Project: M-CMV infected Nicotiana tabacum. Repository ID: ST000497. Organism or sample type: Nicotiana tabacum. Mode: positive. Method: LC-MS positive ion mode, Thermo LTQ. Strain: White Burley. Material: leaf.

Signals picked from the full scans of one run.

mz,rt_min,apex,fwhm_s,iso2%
101.0,4.18,1.5e4,38,-
299.3,4.18,1.5e4,5,-
485.2,4.18,1.4e4,3,-
560.4,4.18,1.4e4,2,-
125.0,4.18,1.0e4,28,-
216.2,4.19,4.5e4,2,-
805.3,4.19,4.4e4,3,-
294.0,4.19,4.1e4,2,-
241.2,4.19,3.8e4,2,-
389.3,4.19,3.5e4,2,-
968.6,4.19,2.7e4,2,-
238.2,4.19,2.6e4,2,-
807.4,4.19,2.5e4,2,25
345.5,4.19,1.7e4,2,-
827.5,4.19,1.5e4,3,-
411.5,4.19,1.5e4,3,-
714.5,4.19,1.4e4,4,-
242.2,4.19,1.3e4,4,-
484.7,4.19,1.2e4,7,-
684.5,4.19,1.2e4,4,-
340.2,4.19,1.1e4,3,-
412.5,4.19,1.1e4,3,-
323.2,4.19,1.1e4,3,-
516.4,4.19,1.1e4,4,-
331.2,4.19,2.4e4,3,-
375.3,4.19,2.0e4,2,-
640.6,4.19,1.4e4,3,-
611.4,4.19,1.3e4,3,-
416.2,4.19,1.3e4,2,-
155.1,4.19,1.3e4,26,-
683.2,4.19,1.2e4,3,-
415.4,4.19,1.2e4,4,-
418.3,4.19,1.0e4,4,-
540.4,4.19,1.0e4,6,-
373.4,4.20,3.3e4,2,-
839.5,4.20,1.9e4,3,-
363.3,4.20,1.3e4,2,-
474.8,4.20,1.1e4,3,-
685.4,4.20,1.0e4,14,-
368.2,4.21,2.1e4,2,-
859.5,4.21,1.7e4,4,-
369.2,4.21,1.2e4,2,-
329.4,4.21,1.1e4,4,-
420.4,4.21,1.0e4,7,-
200.2,4.21,4.4e4,4,-
837.3,4.21,3.2e4,4,-
536.2,4.21,3.2e4,2,-
538.2,4.21,3.2e4,2,-
208.2,4.21,3.0e4,2,-
231.2,4.21,2.6e4,2,-
225.4,4.21,2.6e4,2,-
541.3,4.21,2.4e4,3,-
347.2,4.21,2.2e4,2,-
543.5,4.21,2.0e4,4,-
537.3,4.21,2.0e4,3,-
454.3,4.21,1.4e4,12,-
139.1,4.21,1.4e4,52,-
330.4,4.21,1.2e4,5,-
402.2,4.22,3.9e4,3,-
549.2,4.22,3.0e4,2,-
218.2,4.22,2.2e4,2,-
227.1,4.22,2.2e4,2,-
539.2,4.22,2.1e4,3,-
254.3,4.22,2.0e4,4,-
541.5,4.22,1.9e4,6,-
240.2,4.22,1.8e4,5,-
522.4,4.22,1.8e4,3,-
432.4,4.22,1.3e4,3,-
524.4,4.22,1.2e4,4,-
531.5,4.23,1.9e4,3,-
341.4,4.23,1.8e4,4,-
356.3,4.23,1.3e4,3,-
311.3,4.23,1.2e4,2,-
390.2,4.24,4.8e4,2,-
250.1,4.24,3.7e4,2,-
459.4,4.24,3.5e4,3,22
395.4,4.24,3.3e4,3,-
187.1,4.24,2.8e4,4,-
255.2,4.24,1.9e4,3,-
327.3,4.24,1.5e4,3,-
970.4,4.24,1.3e4,2,-
644.4,4.24,1.1e4,3,-
309.3,4.25,2.5e4,3,-
671.5,4.25,1.6e4,4,-
314.3,4.25,1.1e4,10,-
238.2,4.26,2.8e4,2,-
821.3,4.26,2.3e4,6,-
260.2,4.26,1.4e4,2,-
367.3,4.26,1.4e4,3,-
549.2,4.27,6.1e4,2,19
554.5,4.27,3.3e4,2,-
362.3,4.27,1.4e4,6,-
559.6,4.27,3.1e4,3,-
237.2,4.27,1.6e4,4,-
489.3,4.28,2.0e4,3,-
424.4,4.28,1.2e4,2,-
107.0,4.28,1.1e4,42,-
511.7,4.28,1.1e4,3,-
805.5,4.29,2.6e4,2,-
433.5,4.29,2.6e4,2,-
423.3,4.29,1.6e4,4,-
418.4,4.29,1.6e4,3,-
983.3,4.29,1.4e4,3,-
512.5,4.29,1.1e4,5,-
807.5,4.29,5.1e4,2,17
953.9,4.29,4.7e4,1,-
492.3,4.29,3.7e4,2,-
976.6,4.29,2.1e4,2,-
829.6,4.29,2.0e4,2,-
824.3,4.29,1.6e4,3,-
514.5,4.29,1.6e4,3,-
515.5,4.29,1.1e4,4,-
298.3,4.29,1.1e4,4,-
423.8,4.29,1.1e4,4,-
477.5,4.30,2.9e4,3,24
830.6,4.30,2.0e4,2,-
481.3,4.30,1.5e4,2,-
859.7,4.30,1.5e4,3,-
534.2,4.30,1.4e4,3,-
519.4,4.31,1.1e4,5,-
345.5,4.31,1.0e4,9,-
346.2,4.31,3.0e4,2,-
179.3,4.31,2.2e4,8,-
526.4,4.31,2.0e4,4,-
416.4,4.31,1.6e4,3,-
985.5,4.32,2.2e4,2,-
323.3,4.32,2.0e4,5,-
967.4,4.32,1.6e4,2,-
496.5,4.32,1.3e4,4,-
334.5,4.33,4.0e4,2,-
856.2,4.33,3.8e4,2,-
839.2,4.33,3.2e4,2,25
405.4,4.33,2.9e4,2,-
543.6,4.33,2.7e4,4,-
390.2,4.33,2.6e4,2,-
413.4,4.33,2.5e4,3,-
861.6,4.33,2.2e4,2,-
406.4,4.33,1.7e4,2,-
642.6,4.33,1.3e4,3,-
645.6,4.33,1.2e4,2,-
208.2,4.34,2.8e4,3,-
371.4,4.34,2.4e4,3,-
404.4,4.34,1.4e4,3,-
493.4,4.34,5.4e4,2,-
381.4,4.34,2.7e4,2,-
315.3,4.34,1.1e4,3,-
387.4,4.35,1.9e4,3,-
601.4,4.35,1.3e4,6,-
202.2,4.36,4.5e4,3,-
578.6,4.36,4.1e4,2,-
318.3,4.36,2.8e4,2,-
557.5,4.36,1.5e4,6,-
331.3,4.36,1.3e4,4,-
579.4,4.36,5.3e4,4,-
173.1,4.36,2.7e4,4,-
419.3,4.36,2.0e4,4,-
610.4,4.36,1.3e4,8,-
440.4,4.36,1.3e4,8,-
312.4,4.36,1.2e4,4,-
589.6,4.36,1.1e4,3,-
805.4,4.37,3.6e4,2,-
355.1,4.37,3.4e4,2,-
459.5,4.37,2.2e4,3,-
370.2,4.37,1.3e4,3,-
684.2,4.37,1.3e4,4,-
828.5,4.37,1.3e4,3,-
827.5,4.37,1.2e4,4,-
730.7,4.37,1.1e4,2,-
369.2,4.38,2.3e4,3,-
246.3,4.38,2.0e4,3,-
399.3,4.38,1.6e4,4,-
421.4,4.38,1.1e4,3,-
561.5,4.39,3.3e4,3,-
220.2,4.39,3.0e4,2,-
389.3,4.39,2.6e4,2,-
539.4,4.39,1.8e4,4,-
225.2,4.39,1.8e4,3,-
222.2,4.39,1.7e4,4,-
490.3,4.39,1.7e4,3,-
606.5,4.39,1.7e4,3,-
540.2,4.39,1.2e4,7,-
555.5,4.39,1.1e4,4,-
190.2,4.39,3.1e4,3,-
970.4,4.39,1.8e4,4,-
429.4,4.39,1.8e4,3,-
129.1,4.39,1.7e4,44,-
94.1,4.39,1.6e4,68,-
464.2,4.39,1.5e4,3,-
285.3,4.39,1.1e4,14,-
428.3,4.40,2.5e4,2,-
839.3,4.40,2.5e4,4,-
856.3,4.40,2.4e4,3,-
862.5,4.40,1.4e4,4,-
441.3,4.40,1.1e4,8,-
823.4,4.42,4.1e4,3,-
385.5,4.42,3.9e4,2,-
380.2,4.42,3.5e4,2,-
351.5,4.42,1.5e4,3,-
357.4,4.42,4.1e4,2,-
296.1,4.42,2.3e4,3,-
